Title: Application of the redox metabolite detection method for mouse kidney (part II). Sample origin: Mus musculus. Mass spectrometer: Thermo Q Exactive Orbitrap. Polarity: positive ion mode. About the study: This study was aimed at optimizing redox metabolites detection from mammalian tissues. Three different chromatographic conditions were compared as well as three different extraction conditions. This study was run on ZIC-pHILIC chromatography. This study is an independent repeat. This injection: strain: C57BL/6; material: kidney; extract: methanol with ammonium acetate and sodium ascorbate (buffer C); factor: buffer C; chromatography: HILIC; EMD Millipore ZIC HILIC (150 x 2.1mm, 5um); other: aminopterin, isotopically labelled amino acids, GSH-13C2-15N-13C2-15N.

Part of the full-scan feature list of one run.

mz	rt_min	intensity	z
144.065	3.40	2.1e5	-
263.102	3.40	1.4e5	-
130.065	3.40	1.2e5	-
354.067	3.40	1.0e5	-
210.080	3.40	9.4e4	-
472.175	3.40	9.4e4	-
141.066	3.40	7.6e4	-
154.086	3.40	5.4e4	-
191.121	3.43	2.2e5	-
232.082	3.43	5.8e4	-
233.149	3.45	2.7e5	-
419.111	3.45	1.3e5	-
414.114	3.45	1.1e5	-
269.095	3.48	2.5e5	-
902.817	3.48	2.3e5	-
205.082	3.48	9.1e4	-
245.149	3.48	7.3e4	-
140.082	3.48	7.1e4	-
475.138	3.48	5.8e4	-
195.076	3.48	5.8e4	-
238.089	3.48	5.5e4	-
438.093	3.50	1.4e5	-
147.076	3.50	9.9e4	-
144.927	3.50	8.9e4	-
928.832	3.50	7.2e4	-
253.118	3.53	1.3e5	-
253.143	3.53	9.0e4	-
288.119	3.53	8.8e4	-
266.138	3.53	8.7e4	-
169.086	3.53	8.3e4	-
300.091	3.53	8.0e4	-
187.071	3.53	7.8e4	-
824.769	3.53	7.2e4	-
465.377	3.53	6.4e4	-
247.166	3.53	6.1e4	-
359.131	3.55	8.3e4	-
157.134	3.55	6.4e4	-
89.060	3.55	5.9e4	-
146.027	3.58	1.9e5	-
132.048	3.58	7.9e4	-
145.170	3.58	7.1e4	-
278.269	3.58	6.6e4	-
239.175	3.60	7.3e5	1
150.058	3.60	5.1e5	-
319.139	3.63	3.5e5	1
850.785	3.63	1.9e5	-
306.112	3.63	1.8e5	-
151.061	3.63	1.7e5	-
288.180	3.63	1.4e5	-
207.074	3.63	1.4e5	-
125.096	3.63	1.3e5	-
100.039	3.63	7.9e4	-
279.065	3.63	7.5e4	-
236.113	3.63	6.7e4	-
374.229	3.63	6.7e4	-
351.169	3.65	1.4e5	-
229.199	3.65	6.4e4	-
204.032	3.68	4.4e5	-
382.207	3.68	1.6e5	-
241.064	3.68	1.1e5	-
287.103	3.68	1.1e5	-
240.036	3.68	1.1e5	-
242.113	3.68	6.0e4	-
160.133	3.70	2.7e5	-
128.953	3.70	2.2e5	-
231.134	3.70	2.2e5	-
222.079	3.70	2.0e5	-
388.233	3.70	1.1e5	-
101.071	3.70	1.0e5	-
329.041	3.70	9.3e4	-
399.347	3.70	6.9e4	-
222.097	3.70	6.5e4	-
298.149	3.70	5.5e4	-
231.080	3.70	5.5e4	-
169.061	3.73	2.6e5	-
286.103	3.73	2.0e5	-
285.200	3.73	1.1e5	-
437.346	3.73	8.8e4	-
247.075	3.73	8.7e4	-
206.085	3.73	8.5e4	-
151.012	3.73	8.3e4	-
285.093	3.73	6.9e4	-
280.129	3.73	6.9e4	-
154.061	3.75	1.3e5	-
267.137	3.75	1.2e5	-
399.128	3.75	9.1e4	-
359.108	3.75	9.0e4	-
254.186	3.75	7.2e4	-
278.269	3.75	5.4e4	-
377.145	3.78	6.3e5	1
265.121	3.78	5.0e5	1
142.086	3.78	4.0e5	-
297.144	3.78	3.5e5	-
113.071	3.78	3.4e5	-
904.832	3.78	2.2e5	-
877.804	3.78	1.5e5	-
232.118	3.78	1.1e5	-
174.076	3.78	7.2e4	-
139.123	3.78	7.1e4	-
240.102	3.80	4.9e5	-
